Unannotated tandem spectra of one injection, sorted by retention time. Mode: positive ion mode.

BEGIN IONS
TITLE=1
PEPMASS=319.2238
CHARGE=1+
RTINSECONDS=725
237.1206 100
301.1721 89
249.1123 83
221.1097 47
225.0520 43
273.1654 37
291.1948 22
263.0953 15
151.0460 13
255.1621 12
191.0128 10
277.1295 10
283.2163 10
259.1155 8
167.0254 7
245.0973 7
213.1557 6
257.2446 5
231.1178 5
275.2656 4
233.1304 4
302.1530 4
261.2138 4
193.1608 4
262.1611 3
109.1238 3
219.1655 3
287.2321 3
133.0514 2
217.1385 2
END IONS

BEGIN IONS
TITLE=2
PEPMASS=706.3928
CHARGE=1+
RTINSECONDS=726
184.0082 100
595.3483 15
689.4286 13
688.4558 10
419.2910 7
184.9972 6
671.4128 5
521.4562 2
END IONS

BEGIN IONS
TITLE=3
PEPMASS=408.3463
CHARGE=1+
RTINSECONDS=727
390.2363 100
391.2045 49
334.2325 33
352.0923 17
373.2273 16
362.2368 16
372.2638 13
364.2533 11
348.2587 10
251.0894 9
102.1265 6
333.2486 6
292.1766 5
380.2589 5
338.1992 4
363.2315 4
290.1551 4
365.2726 3
262.2158 3
319.2041 3
344.2602 3
335.1103 3
306.1659 3
359.2668 3
345.2111 3
133.1136 3
376.2193 3
337.3035 3
355.3205 3
207.1241 3
303.1025 2
293.3665 2
296.2320 2
249.2298 2
323.1744 2
391.9013 2
END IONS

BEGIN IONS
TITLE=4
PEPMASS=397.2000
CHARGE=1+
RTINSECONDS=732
119.0333 100
379.2196 36
247.0830 25
133.0260 20
263.0793 18
361.1820 6
277.0608 6
351.2804 5
97.0581 5
271.1258 4
229.0717 4
380.2923 4
341.1437 3
111.0101 3
337.2407 3
227.0690 3
151.0133 3
199.0666 3
226.0672 2
369.1975 2
323.1555 2
91.1131 2
327.1686 2
295.0999 2
END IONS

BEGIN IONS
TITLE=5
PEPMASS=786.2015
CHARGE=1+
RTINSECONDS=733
193.0493 100
184.0731 47
769.1749 21
149.0231 10
385.0914 4
185.0769 4
END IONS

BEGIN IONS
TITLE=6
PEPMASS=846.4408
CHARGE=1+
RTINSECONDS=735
661.7390 100
828.5184 45
829.4059 42
811.5090 27
827.7658 15
787.5665 13
810.7221 13
762.3755 11
772.6608 10
731.6160 10
793.5931 9
802.7047 8
236.0081 8
531.4576 7
621.4765 7
800.6974 6
564.4158 6
663.5689 6
639.4740 6
786.4820 6
816.5651 6
783.4920 5
808.9713 5
563.5573 5
837.4006 5
790.5341 5
732.4342 4
371.2832 4
831.9954 4
755.4760 4
674.2479 4
499.2280 4
646.2978 4
745.2964 4
741.6434 4
761.4937 4
END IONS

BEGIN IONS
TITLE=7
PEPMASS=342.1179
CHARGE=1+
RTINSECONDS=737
133.0022 100
151.0439 68
323.1862 59
324.1688 51
98.0303 43
248.0859 37
266.0672 28
116.0103 22
235.0734 20
97.0398 19
193.0679 19
265.1156 17
178.0201 13
325.1432 11
281.1464 10
285.1420 9
150.0416 9
202.0573 9
296.1401 7
295.1604 7
219.0720 6
236.0845 6
313.1774 5
243.0922 5
237.0738 5
305.2046 5
297.2469 5
128.0096 4
306.1852 4
271.1159 4
110.0028 4
249.1186 4
174.0888 4
286.1145 4
282.1360 4
309.2754 3
END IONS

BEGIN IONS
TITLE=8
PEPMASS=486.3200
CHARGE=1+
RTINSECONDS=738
469.2532 100
468.2940 56
464.8419 33
430.4926 27
412.1951 21
397.1785 20
440.2128 19
451.2708 16
450.2973 12
319.0707 10
329.2043 9
227.0442 9
437.2577 7
413.2630 7
454.2119 7
426.2737 7
477.1065 7
339.1498 7
398.3777 6
458.2780 6
399.2711 6
396.2902 6
431.3040 6
433.2233 5
470.0431 5
442.4113 5
395.2607 4
478.0190 4
280.1398 4
375.2107 4
410.2262 4
408.7137 3
456.3462 3
411.2365 3
441.2753 3
357.1960 3
END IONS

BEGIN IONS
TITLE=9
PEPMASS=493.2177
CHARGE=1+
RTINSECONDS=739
325.1708 100
209.0693 80
135.0009 66
475.2851 41
327.1659 37
476.2287 35
465.2988 21
457.2300 18
207.0641 12
484.9110 11
159.0089 10
474.4125 8
357.1438 8
394.2351 7
285.1194 7
437.2179 7
107.0061 6
173.0310 6
191.0670 6
447.2467 6
189.0417 5
463.1924 5
458.2767 4
423.2005 4
161.0367 4
433.2345 4
403.2071 4
346.2831 3
419.2260 3
414.9220 3
461.0244 3
307.1798 3
209.8081 3
175.0894 3
404.2112 2
399.1219 2
END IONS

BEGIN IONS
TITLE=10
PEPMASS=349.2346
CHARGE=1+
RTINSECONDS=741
279.1443 100
249.1122 62
331.2004 21
321.2166 6
319.2329 6
261.1337 3
221.1285 2
END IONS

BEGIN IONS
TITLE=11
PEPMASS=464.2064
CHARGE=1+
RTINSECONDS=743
446.0166 100
119.0854 80
133.0639 76
378.0739 74
120.0887 65
447.8107 65
434.5307 63
END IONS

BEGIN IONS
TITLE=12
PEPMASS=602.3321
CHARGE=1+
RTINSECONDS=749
585.3455 100
567.2959 73
337.1361 33
469.2279 16
584.5336 11
487.2299 8
289.1225 7
END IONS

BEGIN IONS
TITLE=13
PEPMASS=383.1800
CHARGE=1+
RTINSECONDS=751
119.0656 100
365.2584 36
347.2232 32
215.1061 12
233.0649 12
186.0782 11
337.2384 9
185.0774 9
327.1820 8
187.0934 7
133.0404 6
364.2799 5
157.0879 4
173.1129 4
366.2718 4
203.0712 4
353.2036 4
355.1911 4
235.0742 3
313.1281 3
301.1104 3
339.1803 2
323.2506 2
END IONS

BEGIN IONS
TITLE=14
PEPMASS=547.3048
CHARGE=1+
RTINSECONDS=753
529.2903 100
530.2518 84
517.2757 60
512.2537 28
501.2430 26
511.3694 21
474.2662 20
406.3235 16
491.3582 15
233.1725 11
269.0965 11
418.2556 10
538.2539 9
499.0521 9
539.0099 9
273.1540 7
503.3622 7
207.8954 7
251.2134 6
487.3202 6
515.3383 6
531.1605 6
527.9910 5
305.1990 5
362.2418 5
279.0840 5
519.4126 5
411.2581 5
428.2749 4
259.1882 4
456.2112 4
527.0786 4
379.1368 4
509.3723 4
473.1362 4
221.1869 4
END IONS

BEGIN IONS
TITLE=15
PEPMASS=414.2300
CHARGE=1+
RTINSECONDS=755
397.1711 100
280.0999 36
263.0844 30
396.2159 27
279.0947 20
132.9967 7
134.0205 3
119.0453 3
379.1319 3
247.1387 2
END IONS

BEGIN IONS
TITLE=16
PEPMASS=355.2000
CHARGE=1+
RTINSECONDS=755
221.1508 100
319.2239 67
249.1459 58
179.0676 12
215.0442 7
291.2291 7
355.2003 5
285.1234 4
167.0677 4
119.0855 4
267.1563 2
151.0726 2
END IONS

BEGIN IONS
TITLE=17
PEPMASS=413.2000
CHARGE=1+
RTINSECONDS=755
279.1326 100
395.2230 27
133.0062 16
119.0658 5
263.1038 3
END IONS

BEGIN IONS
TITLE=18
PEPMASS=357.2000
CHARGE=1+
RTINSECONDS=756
319.2238 100
249.1458 47
221.1508 43
357.1978 18
287.1196 7
217.0410 7
321.2303 5
320.2275 5
291.2291 5
179.0674 3
267.1562 3
250.1493 3
END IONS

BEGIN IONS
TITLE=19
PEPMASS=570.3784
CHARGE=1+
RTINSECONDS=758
326.1618 100
285.0949 80
286.1060 74
325.1358 74
553.4389 62
552.3885 57
135.0406 35
535.3762 20
328.1354 18
327.1956 18
385.2497 12
284.1648 12
540.3064 11
494.4893 10
476.3270 10
514.3032 10
265.2567 9
507.4517 8
561.9445 8
459.1903 8
149.1224 8
173.0172 7
266.0839 7
524.4897 7
135.9860 7
458.3523 6
504.9607 6
191.1546 6
497.4112 6
560.5261 6
464.2897 5
538.5370 5
383.2754 5
319.2029 4
159.1293 4
329.0665 4
END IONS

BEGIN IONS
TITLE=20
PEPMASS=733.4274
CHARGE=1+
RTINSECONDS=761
184.0082 100
319.1688 64
716.4261 23
184.9925 18
703.1270 15
715.3265 13
221.0822 13
698.4131 8
249.0711 8
687.3248 2
291.2714 2
697.4103 2
END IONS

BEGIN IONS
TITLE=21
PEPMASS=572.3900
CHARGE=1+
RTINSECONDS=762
555.3968 100
554.3004 16
512.3961 10
537.2798 6
387.2595 4
415.3036 4
431.2552 3
327.2144 3
526.2975 3
326.2139 3
328.1431 3
511.3513 2
286.1721 2
542.3688 2
END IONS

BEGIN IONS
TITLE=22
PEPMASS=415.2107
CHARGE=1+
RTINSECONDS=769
119.0473 100
120.0357 65
296.0913 25
295.0899 15
127.0108 8
278.0854 7
398.2096 6
132.9897 6
399.2059 5
277.0817 5
134.0145 4
91.0511 3
280.0952 3
128.0046 3
279.0963 3
248.0604 3
247.0734 2
END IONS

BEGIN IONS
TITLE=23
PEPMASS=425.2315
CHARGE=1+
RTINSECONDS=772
119.0576 100
215.0445 24
291.1376 22
408.3237 21
275.1185 21
133.0093 12
161.0785 11
187.0540 9
407.2610 9
141.0232 8
390.3292 8
233.0699 7
416.4806 5
171.0714 5
150.9990 4
365.1749 4
383.1618 3
91.0420 3
159.0611 3
277.0609 3
203.0716 2
249.0989 2
197.0453 2
389.2201 2
END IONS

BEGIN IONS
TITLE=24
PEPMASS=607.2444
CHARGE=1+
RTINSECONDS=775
589.3852 100
590.3611 73
577.3463 19
422.1779 18
551.4070 13
561.3132 13
588.4649 11
572.4398 9
547.3317 8
266.2568 7
571.3941 7
499.2809 6
265.2703 6
378.9862 6
513.2006 5
267.1813 5
381.4406 4
590.9635 4
322.2766 4
563.2780 3
397.4041 3
579.2708 3
247.2464 3
507.3654 3
249.2052 3
407.2158 3
325.3290 3
509.3714 2
501.2119 2
597.8409 2
559.4044 2
544.4406 2
268.2460 2
323.1427 2
531.3043 2
537.3184 2
END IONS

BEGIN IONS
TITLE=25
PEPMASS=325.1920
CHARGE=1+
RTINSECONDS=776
269.1187 100
135.0301 94
307.1877 44
173.0659 13
281.2595 5
289.1977 5
293.1647 5
308.2254 4
283.1505 4
265.1703 4
306.2942 4
279.2083 4
297.2419 3
191.1885 3
251.2496 2
END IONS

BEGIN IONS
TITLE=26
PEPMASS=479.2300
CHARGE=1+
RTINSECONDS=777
461.2079 100
462.2098 93
227.0862 27
228.0948 25
470.4337 13
443.2547 13
423.2858 13
405.2524 12
433.2701 11
409.2718 7
463.1040 7
419.2932 7
361.1728 4
342.9922 4
225.1731 4
441.3207 4
226.0387 3
344.0679 3
390.9432 3
447.2798 3
451.3602 3
449.2388 3
444.3901 3
329.0916 3
255.2689 3
385.2351 3
365.2132 2
363.2054 2
293.1574 2
408.4164 2
367.1723 2
237.2711 2
373.2804 2
435.2585 2
END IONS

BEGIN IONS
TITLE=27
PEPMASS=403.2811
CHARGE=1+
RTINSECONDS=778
333.2515 100
361.2592 20
385.2837 15
357.2038 10
365.2692 6
367.2475 5
270.2688 3
347.2057 3
292.2217 3
343.2575 3
291.2470 3
263.1435 2
386.2596 2
222.1144 2
END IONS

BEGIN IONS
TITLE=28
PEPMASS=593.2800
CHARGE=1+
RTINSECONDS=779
593.2838 100
575.3293 80
563.2277 65
547.3448 48
576.2941 38
557.4259 16
585.0541 13
495.4222 13
584.2385 13
350.3299 12
558.3189 11
411.2430 11
537.2811 11
459.3665 8
533.3988 8
384.4079 7
266.1999 7
301.2094 7
506.3912 6
549.3179 6
548.3770 6
523.3610 6
555.3624 6
477.2609 6
551.2386 5
487.3344 5
499.5588 5
293.1603 5
347.1376 5
479.3129 4
442.1129 4
532.6854 4
369.1943 4
474.2293 4
226.7697 4
439.0431 4
END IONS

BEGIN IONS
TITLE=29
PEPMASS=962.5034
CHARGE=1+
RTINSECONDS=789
777.5026 100
493.2494 77
945.5074 20
944.5959 6
209.0966 4
962.5060 3
737.5601 2
END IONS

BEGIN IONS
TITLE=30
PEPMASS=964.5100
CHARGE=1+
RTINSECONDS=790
779.5422 100
494.3417 45
493.3502 43
778.5457 36
947.5601 32
495.3819 27
946.6208 12
929.5912 8
209.1997 5
780.4954 4
777.5608 3
920.5909 3
931.1938 2
END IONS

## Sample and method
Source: Homo sapiens
Mass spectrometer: LTQ Orbitrap Velos
Preparation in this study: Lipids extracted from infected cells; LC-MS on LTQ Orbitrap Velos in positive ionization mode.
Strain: 2B4
Method: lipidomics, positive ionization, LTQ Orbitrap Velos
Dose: MOI 5
Time: 24 h post-infection
Material: cells
Treatment: icSARS-CoV delta ORF6 mutant infection
Dataset: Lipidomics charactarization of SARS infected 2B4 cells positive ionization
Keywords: proteomics
